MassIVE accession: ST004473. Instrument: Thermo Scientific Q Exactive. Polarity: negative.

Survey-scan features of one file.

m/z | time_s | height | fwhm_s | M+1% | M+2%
461.204 | 158 | 9.4e5 | 14 | - | -
388.207 | 158 | 9.0e5 | 7 | - | -
235.098 | 158 | 8.6e5 | 3 | - | -
159.103 | 158 | 8.1e5 | 3 | - | -
153.056 | 159 | 1.7e6 | 10 | - | -
151.076 | 159 | 1.7e6 | 8 | - | -
271.626 | 159 | 1.4e6 | 5 | - | -
135.045 | 159 | 1.3e6 | 6 | - | -
529.266 | 159 | 1.2e6 | 14 | - | -
388.996 | 159 | 1.2e6 | 3 | - | -
265.108 | 159 | 9.1e5 | 9 | - | -
237.077 | 159 | 9.1e5 | 9 | - | -
290.133 | 159 | 8.6e5 | 5 | - | -
487.255 | 159 | 1.7e6 | 13 | - | -
195.066 | 159 | 1.4e6 | 5 | - | -
209.118 | 159 | 1.2e6 | 7 | - | -
179.108 | 159 | 7.8e5 | 6 | - | -
348.175 | 159 | 7.7e5 | 4 | - | -
135.082 | 159 | 6.2e5 | 3 | - | -
501.235 | 159 | 1.0e6 | 13 | - | -
361.224 | 160 | 1.2e6 | 8 | - | -
166.040 | 160 | 6.5e5 | 2 | - | -
199.061 | 160 | 2.0e6 | 7 | - | -
340.185 | 160 | 1.9e6 | 5 | - | -
244.127 | 160 | 1.2e6 | 7 | - | -
123.082 | 160 | 1.2e6 | 7 | - | -
477.271 | 160 | 1.2e6 | 6 | - | -
109.066 | 160 | 1.0e6 | 9 | - | -
113.024 | 160 | 8.6e5 | 9 | - | -
111.082 | 160 | 8.4e5 | 6 | - | -
109.030 | 160 | 7.5e5 | 3 | - | -
145.014 | 160 | 6.8e5 | 2 | - | -
374.191 | 160 | 1.9e6 | 8 | - | -
73.029 | 160 | 1.9e6 | 23 | - | -
351.218 | 160 | 1.6e6 | 13 | - | -
429.177 | 160 | 1.4e6 | 13 | - | -
391.162 | 160 | 1.3e6 | 4 | - | -
333.192 | 160 | 1.3e6 | 5 | - | -
411.204 | 160 | 1.1e6 | 7 | - | -
464.331 | 160 | 1.0e6 | 2 | - | -
401.146 | 160 | 9.4e5 | 4 | - | -
181.123 | 160 | 7.5e5 | 2 | - | -
545.297 | 160 | 7.2e5 | 2 | - | -
333.207 | 160 | 6.0e5 | 2 | - | -
378.141 | 160 | 5.5e5 | 2 | - | -
491.359 | 161 | 9.0e5 | 4 | - | -
185.046 | 161 | 1.6e6 | 8 | - | -
125.097 | 161 | 1.3e6 | 9 | - | -
141.056 | 161 | 1.3e6 | 11 | - | -
389.147 | 161 | 1.1e6 | 5 | - | -
203.056 | 161 | 1.1e6 | 6 | - | -
131.071 | 161 | 1.1e6 | 6 | - | -
97.030 | 161 | 9.9e5 | 8 | - | -
173.082 | 161 | 9.5e5 | 6 | - | -
287.223 | 161 | 8.6e5 | 5 | - | -
349.151 | 161 | 8.6e5 | 3 | - | -
402.186 | 161 | 5.5e5 | 2 | - | -
397.260 | 161 | 4.9e5 | 3 | - | -
445.209 | 161 | 1.9e6 | 14 | - | -
347.208 | 161 | 1.8e6 | 7 | - | -
167.071 | 161 | 1.8e6 | 9 | - | -
389.050 | 161 | 1.8e6 | 2 | - | -
141.092 | 161 | 1.6e6 | 6 | - | -
245.140 | 161 | 1.5e6 | 7 | - | -
183.103 | 161 | 1.5e6 | 6 | - | -
417.251 | 161 | 1.3e6 | 5 | - | -
223.098 | 161 | 1.0e6 | 10 | - | -
317.197 | 161 | 1.0e6 | 8 | - | -
345.119 | 161 | 1.0e6 | 12 | - | -
388.171 | 161 | 1.0e6 | 5 | - | -
121.066 | 161 | 8.6e5 | 7 | - | -
211.061 | 161 | 8.1e5 | 8 | - | -
228.132 | 161 | 8.1e5 | 4 | - | -
143.035 | 161 | 8.0e5 | 5 | - | -
302.169 | 161 | 7.5e5 | 4 | - | -
274.102 | 161 | 7.3e5 | 3 | - | -
300.117 | 161 | 7.0e5 | 5 | - | -
417.054 | 161 | 6.8e5 | 1 | - | -
355.249 | 161 | 6.4e5 | 6 | - | -
203.093 | 161 | 1.9e6 | 5 | - | -
137.061 | 161 | 1.9e6 | 9 | - | -
187.061 | 161 | 1.7e6 | 10 | - | -
377.183 | 161 | 1.7e6 | 5 | - | -
139.040 | 161 | 1.2e6 | 8 | - | -
151.040 | 161 | 1.1e6 | 7 | - | -
885.549 | 161 | 1.0e6 | 2 | - | -
403.161 | 161 | 1.0e6 | 12 | - | -
156.116 | 161 | 9.7e5 | 3 | - | -
857.519 | 161 | 9.7e5 | 2 | - | -
462.256 | 161 | 7.8e5 | 3 | - | -
187.134 | 161 | 7.3e5 | 4 | - | -
256.091 | 161 | 5.7e5 | 2 | - | -
217.072 | 162 | 2.0e6 | 4 | - | -
95.050 | 162 | 1.2e6 | 9 | - | -
433.245 | 162 | 8.4e5 | 4 | - | -
231.124 | 162 | 6.8e5 | 8 | - | -
195.103 | 162 | 1.8e6 | 8 | - | -
127.077 | 162 | 1.8e6 | 7 | - | -
307.140 | 162 | 1.5e6 | 3 | - | -
261.135 | 162 | 1.4e6 | 8 | - | -
299.027 | 162 | 1.3e6 | 3 | - | -
136.892 | 162 | 1.0e6 | 8 | - | -
291.145 | 162 | 9.3e5 | 2 | - | -
146.025 | 162 | 8.4e5 | 2 | - | -
305.125 | 162 | 7.7e5 | 3 | - | -
155.108 | 162 | 1.1e6 | 10 | - | -
275.150 | 162 | 9.8e5 | 10 | - | -
291.065 | 162 | 5.3e5 | 4 | - | -
259.155 | 163 | 1.3e6 | 10 | - | -
217.108 | 163 | 9.9e5 | 7 | - | -
277.085 | 163 | 1.7e6 | 2 | - | -
289.085 | 163 | 1.4e6 | 2 | - | -
305.080 | 163 | 1.1e6 | 3 | - | -
347.127 | 163 | 1.1e6 | 2 | - | -
305.116 | 163 | 1.1e6 | 2 | - | -
381.169 | 163 | 9.5e5 | 2 | - | -
319.177 | 163 | 9.0e5 | 5 | - | -
465.226 | 163 | 8.8e5 | 3 | - | -
303.101 | 163 | 7.6e5 | 2 | - | -
353.014 | 163 | 6.8e5 | 2 | - | -
347.154 | 163 | 6.3e5 | 4 | - | -
279.082 | 163 | 5.3e5 | 2 | - | -
275.070 | 163 | 5.3e5 | 2 | - | -
237.054 | 163 | 1.9e6 | 3 | - | -
323.127 | 163 | 1.9e6 | 3 | - | -
291.101 | 163 | 1.7e6 | 2 | - | -
293.117 | 163 | 1.7e6 | 3 | - | -
395.184 | 163 | 1.7e6 | 2 | - | -
337.107 | 163 | 1.7e6 | 3 | - | -
251.069 | 163 | 1.6e6 | 3 | - | -
349.106 | 163 | 1.6e6 | 3 | - | -
341.138 | 163 | 1.6e6 | 3 | - | -
451.211 | 163 | 1.5e6 | 2 | - | -
379.153 | 163 | 1.5e6 | 3 | - | -
391.153 | 163 | 1.3e6 | 2 | - | -
351.158 | 163 | 1.2e6 | 3 | - | -
363.158 | 163 | 1.2e6 | 2 | - | -
281.116 | 163 | 1.2e6 | 3 | - | -
410.201 | 163 | 1.1e6 | 5 | - | -
395.148 | 163 | 1.1e6 | 3 | - | -
339.122 | 163 | 1.1e6 | 3 | - | -
377.137 | 163 | 1.1e6 | 3 | - | -
337.216 | 163 | 1.1e6 | 2 | - | -
439.283 | 163 | 1.1e6 | 2 | - | -
297.092 | 163 | 1.0e6 | 2 | - | -
297.111 | 163 | 1.0e6 | 2 | - | -
283.096 | 163 | 1.0e6 | 2 | - | -
281.080 | 163 | 1.0e6 | 3 | - | -
333.111 | 163 | 9.9e5 | 2 | - | -
435.179 | 163 | 9.6e5 | 3 | - | -
263.069 | 163 | 9.6e5 | 2 | - | -
465.190 | 163 | 9.3e5 | 3 | - | -
237.090 | 163 | 9.3e5 | 3 | - | -
397.164 | 163 | 9.1e5 | 2 | - | -
449.195 | 163 | 8.9e5 | 2 | - | -
339.158 | 163 | 8.3e5 | 2 | - | -
479.206 | 163 | 8.2e5 | 3 | - | -
323.108 | 163 | 8.0e5 | 2 | - | -
375.121 | 163 | 7.7e5 | 3 | - | -
377.173 | 163 | 7.4e5 | 2 | - | -
421.199 | 163 | 7.4e5 | 2 | - | -
335.164 | 163 | 7.4e5 | 2 | - | -
481.222 | 163 | 7.3e5 | 3 | - | -
263.106 | 163 | 7.2e5 | 2 | - | -
281.097 | 163 | 7.2e5 | 2 | - | -
323.163 | 163 | 6.9e5 | 2 | - | -
453.190 | 163 | 6.7e5 | 2 | - | -
405.132 | 163 | 6.5e5 | 2 | - | -
409.200 | 163 | 6.4e5 | 2 | - | -
469.222 | 163 | 6.3e5 | 3 | - | -
235.075 | 163 | 6.3e5 | 2 | - | -
395.165 | 163 | 6.3e5 | 2 | - | -
419.148 | 163 | 6.2e5 | 2 | - | -
433.163 | 163 | 6.1e5 | 2 | - | -
439.211 | 163 | 6.1e5 | 2 | - | -
389.137 | 163 | 6.0e5 | 2 | - | -
379.188 | 163 | 6.0e5 | 2 | - | -
409.145 | 163 | 5.8e5 | 2 | - | -
509.253 | 163 | 5.6e5 | 3 | - | -
325.106 | 163 | 5.3e5 | 4 | - | -
347.091 | 163 | 5.2e5 | 3 | - | -
265.122 | 163 | 5.2e5 | 2 | - | -
381.205 | 163 | 4.9e5 | 2 | - | -
397.199 | 163 | 4.8e5 | 2 | - | -
439.175 | 163 | 4.8e5 | 3 | - | -
339.210 | 163 | 4.7e5 | 7 | - | -
507.236 | 163 | 4.1e5 | 1 | - | -
423.180 | 164 | 1.6e6 | 4 | - | -
159.066 | 164 | 1.6e6 | 6 | - | -
407.148 | 164 | 1.6e6 | 4 | - | -
363.122 | 164 | 1.5e6 | 3 | - | -
421.164 | 164 | 1.3e6 | 3 | - | -
411.180 | 164 | 1.2e6 | 3 | - | -
355.153 | 164 | 1.1e6 | 2 | - | -
265.085 | 164 | 1.1e6 | 3 | - | -
295.132 | 164 | 1.1e6 | 3 | - | -
467.206 | 164 | 1.0e6 | 3 | - | -
321.148 | 164 | 9.7e5 | 2 | - | -
335.091 | 164 | 9.5e5 | 4 | - | -
381.133 | 164 | 9.0e5 | 3 | - | -
425.159 | 164 | 8.9e5 | 3 | - | -
437.195 | 164 | 8.8e5 | 3 | - | -
405.167 | 164 | 8.2e5 | 2 | - | -
453.226 | 164 | 7.5e5 | 2 | - | -
580.363 | 164 | 6.5e5 | 2 | - | -
337.123 | 164 | 6.4e5 | 2 | - | -
321.075 | 164 | 6.2e5 | 3 | - | -
463.175 | 164 | 5.7e5 | 2 | - | -
496.269 | 164 | 5.5e5 | 4 | - | -
493.222 | 164 | 5.4e5 | 2 | - | -
311.091 | 164 | 5.3e5 | 3 | - | -
413.195 | 164 | 5.0e5 | 2 | - | -
193.027 | 164 | 5.0e5 | 2 | - | -
381.150 | 164 | 4.8e5 | 2 | - | -
399.179 | 164 | 4.8e5 | 2 | - | -
481.186 | 164 | 4.6e5 | 2 | - | -
309.148 | 164 | 4.4e5 | 2 | - | -
419.183 | 164 | 4.2e5 | 2 | - | -
379.117 | 164 | 1.5e6 | 4 | - | -
476.279 | 164 | 1.1e6 | 5 | - | -
367.153 | 164 | 1.1e6 | 3 | - | -
367.117 | 164 | 9.7e5 | 3 | - | -
437.159 | 164 | 9.1e5 | 3 | - | -
451.174 | 164 | 8.5e5 | 3 | - | -
423.143 | 164 | 8.2e5 | 3 | - | -
353.174 | 164 | 8.1e5 | 2 | - | -
557.303 | 164 | 7.5e5 | 5 | - | -
309.075 | 164 | 6.7e5 | 3 | - | -
425.177 | 164 | 5.4e5 | 3 | - | -
604.319 | 164 | 5.2e5 | 5 | - | -
383.129 | 164 | 4.6e5 | 2 | - | -
425.195 | 164 | 4.6e5 | 3 | - | -
409.128 | 164 | 4.1e5 | 2 | - | -
643.290 | 164 | 4.0e5 | 3 | - | -
581.302 | 164 | 2.0e6 | 5 | - | -
71.014 | 164 | 1.2e6 | 8 | - | -
524.300 | 164 | 1.1e6 | 5 | - | -
279.064 | 164 | 8.3e5 | 3 | - | -
478.295 | 164 | 6.8e5 | 4 | - | -
632.302 | 164 | 6.1e5 | 4 | - | -
571.290 | 164 | 6.1e5 | 3 | - | -
239.051 | 164 | 5.9e5 | 2 | - | -
311.108 | 164 | 5.0e5 | 3 | - | -
253.085 | 164 | 4.0e5 | 5 | - | -
597.306 | 164 | 3.7e5 | 2 | - | -
323.091 | 165 | 2.0e6 | 4 | - | -
257.176 | 165 | 1.7e6 | 5 | - | -
427.170 | 165 | 1.1e6 | 3 | - | -
561.335 | 165 | 9.2e5 | 5 | - | -
325.087 | 165 | 5.3e5 | 4 | - | -
841.536 | 165 | 3.5e5 | 21 | - | -
556.318 | 165 | 2.0e6 | 5 | 37 | 30
172.041 | 165 | 5.7e5 | 4 | - | -
192.067 | 165 | 4.1e5 | 5 | - | -
135.895 | 165 | 3.5e5 | 4 | - | -
508.341 | 165 | 3.2e5 | 3 | - | -
178.051 | 165 | 4.0e5 | 17 | - | -
273.171 | 165 | 1.2e6 | 14 | - | -
164.840 | 165 | 8.0e5 | 7 | - | -
528.309 | 165 | 6.6e5 | 4 | - | -
840.533 | 165 | 6.5e5 | 21 | - | -
498.263 | 165 | 3.7e5 | 5 | - | -
606.313 | 165 | 2.5e5 | 4 | - | -
464.302 | 166 | 5.7e5 | 14 | - | -
166.835 | 166 | 3.2e5 | 6 | - | -
244.164 | 166 | 2.5e5 | 7 | - | -
106.923 | 166 | 9.6e5 | 19 | - | -
291.210 | 166 | 5.3e5 | 7 | - | -
302.982 | 166 | 4.1e5 | 10 | - | -
276.480 | 166 | 2.7e5 | 11 | - | -
816.533 | 166 | 9.0e5 | 26 | - | -
162.843 | 166 | 8.5e5 | 7 | - | -
410.985 | 166 | 4.1e5 | 15 | - | -
792.533 | 166 | 3.8e5 | 25 | - | -
818.530 | 166 | 3.3e5 | 25 | - | -
315.210 | 166 | 2.6e5 | 5 | - | -
123.949 | 167 | 2.0e6 | 15 | - | -
125.946 | 167 | 1.8e6 | 16 | - | -
319.241 | 167 | 1.3e6 | 6 | 19 | 34
411.984 | 167 | 5.3e5 | 20 | - | -
317.226 | 167 | 2.8e5 | 5 | - | -
303.980 | 167 | 1.6e6 | 20 | - | -
91.967 | 167 | 6.1e5 | 18 | - | -
488.493 | 167 | 3.6e5 | 17 | - | -
146.967 | 167 | 3.2e5 | 18 | - | -
842.535 | 167 | 2.9e5 | 18 | - | -
434.491 | 167 | 2.7e5 | 9 | - | -
385.482 | 167 | 2.5e5 | 10 | - | -
465.985 | 167 | 2.4e5 | 8 | - | -
304.237 | 167 | 2.2e5 | 13 | - | -
409.987 | 167 | 1.1e6 | 17 | - | -
127.944 | 167 | 6.5e5 | 15 | - | -
382.486 | 167 | 5.9e5 | 15 | - | -
489.491 | 167 | 4.3e5 | 16 | - | -
74.940 | 168 | 1.3e6 | 18 | - | -
199.970 | 168 | 8.0e5 | 21 | - | -
358.981 | 168 | 6.4e5 | 16 | - | -
490.490 | 168 | 4.3e5 | 17 | - | -
817.536 | 168 | 4.0e5 | 25 | - | -
352.989 | 168 | 3.5e5 | 18 | - | -
127.017 | 168 | 3.0e5 | 17 | - | -
438.485 | 168 | 2.3e5 | 9 | - | -
497.659 | 168 | 2.2e5 | 10 | - | -
515.993 | 168 | 5.1e5 | 18 | - | -
384.484 | 168 | 4.6e5 | 14 | - | -
381.488 | 168 | 3.8e5 | 14 | - | -
435.489 | 168 | 3.8e5 | 13 | - | -
491.488 | 168 | 3.2e5 | 14 | - | -
513.996 | 168 | 2.9e5 | 16 | - | -
275.482 | 168 | 2.8e5 | 12 | - | -
108.920 | 169 | 1.0e6 | 19 | - | -
383.485 | 169 | 5.6e5 | 16 | - | -
597.495 | 169 | 2.3e5 | 16 | - | -
517.990 | 169 | 4.6e5 | 16 | - | -
110.917 | 169 | 3.4e5 | 18 | - | -
516.991 | 169 | 2.9e5 | 10 | - | -
462.990 | 170 | 1.4e6 | 21 | - | -
407.990 | 170 | 7.1e5 | 20 | - | -
623.996 | 170 | 3.5e5 | 5 | - | -
498.991 | 170 | 2.5e5 | 10 | - | -
837.008 | 170 | 2.4e5 | 12 | - | -
248.980 | 170 | 1.8e6 | 21 | - | -
356.983 | 170 | 1.6e6 | 18 | - | -
354.986 | 170 | 1.5e6 | 18 | - | -
355.985 | 170 | 1.2e6 | 16 | - | -
464.987 | 170 | 9.5e5 | 21 | - | -
357.982 | 170 | 6.8e5 | 16 | - | -
189.041 | 170 | 5.2e5 | 27 | - | -
408.988 | 170 | 4.7e5 | 16 | - | -
353.988 | 170 | 4.7e5 | 15 | - | -
463.988 | 170 | 5.6e5 | 17 | - | -
461.991 | 170 | 5.3e5 | 14 | - | -
466.984 | 170 | 3.8e5 | 21 | - | -
624.995 | 170 | 2.1e5 | 15 | - | -
299.986 | 172 | 8.9e5 | 22 | - | -
329.483 | 172 | 1.4e6 | 18 | - | -
437.487 | 172 | 3.9e5 | 14 | - | -
330.482 | 172 | 1.2e6 | 18 | - | -
252.974 | 172 | 3.8e5 | 20 | - | -
332.479 | 172 | 3.7e5 | 10 | - | -
380.489 | 172 | 2.1e5 | 13 | - | -
328.485 | 173 | 1.4e6 | 16 | - | -
246.983 | 173 | 1.1e6 | 22 | - | -
331.480 | 173 | 7.6e5 | 18 | - | -
327.486 | 173 | 6.6e5 | 17 | - | -
305.977 | 173 | 6.5e5 | 21 | - | -
596.496 | 173 | 2.7e5 | 14 | - | -
458.996 | 173 | 2.5e5 | 19 | - | -
622.000 | 173 | 2.1e5 | 15 | - | -
250.977 | 173 | 1.1e6 | 22 | - | -
460.993 | 173 | 8.5e5 | 23 | - | -
166.051 | 173 | 2.0e5 | 23 | - | -
145.087 | 173 | 2.9e5 | 15 | - | -
595.497 | 173 | 2.2e5 | 13 | - | -
436.488 | 174 | 4.0e5 | 15 | - | -
836.009 | 174 | 2.3e5 | 12 | - | -
622.998 | 174 | 2.3e5 | 19 | - | -
108.030 | 175 | 2.2e5 | 20 | - | -
173.082 | 175 | 2.1e5 | 20 | - | -
172.106 | 175 | 2.4e5 | 14 | - | -
123.049 | 176 | 3.4e5 | 21 | - | -
99.009 | 176 | 2.1e5 | 15 | - | -
158.082 | 177 | 3.0e5 | 26 | - | -
277.130 | 178 | 2.7e5 | 24 | - | -
92.035 | 178 | 2.4e5 | 25 | - | -
131.071 | 178 | 2.3e5 | 28 | - | -
128.035 | 178 | 3.6e5 | 27 | - | -
198.954 | 178 | 2.9e5 | 26 | - | -
117.056 | 179 | 2.8e5 | 49 | - | -
219.088 | 179 | 3.4e5 | 30 | - | -
146.867 | 180 | 2.4e5 | 22 | - | -
121.031 | 180 | 2.2e5 | 17 | - | -
85.030 | 181 | 2.2e5 | 48 | - | -
116.973 | 181 | 7.8e5 | 44 | - | -
103.040 | 181 | 3.3e5 | 31 | - | -
122.033 | 181 | 2.2e5 | 65 | - | -
218.104 | 183 | 9.6e5 | 25 | - | -
96.922 | 183 | 7.6e5 | 53 | - | -
118.970 | 184 | 2.6e5 | 43 | - | -
200.932 | 184 | 2.8e5 | 45 | - | -
210.932 | 184 | 2.4e5 | 29 | - | -
252.942 | 184 | 2.1e5 | 29 | - | -
330.919 | 184 | 2.8e5 | 39 | 34 | -
144.870 | 184 | 2.5e5 | 23 | - | -
208.935 | 185 | 5.3e5 | 31 | - | -
840.577 | 186 | 2.1e5 | 24 | 53 | -
130.087 | 187 | 6.7e5 | 41 | 8 | -
116.072 | 187 | 3.9e5 | 40 | - | -
198.935 | 188 | 2.0e5 | 50 | - | -
179.038 | 189 | 3.6e5 | 50 | - | -
151.061 | 190 | 1.3e6 | 53 | - | -
106.041 | 191 | 3.9e5 | 3 | - | -
119.017 | 193 | 3.1e5 | 47 | - | -
86.000 | 194 | 1.4e6 | 31 | - | -
159.066 | 195 | 3.1e5 | 13 | - | -
138.020 | 195 | 2.5e5 | 77 | - | -
95.025 | 197 | 2.1e5 | 39 | - | -
175.025 | 204 | 2.1e5 | 19 | - | -
106.041 | 208 | 3.8e5 | 1 | - | -
255.985 | 208 | 3.3e5 | 18 | 29 | -
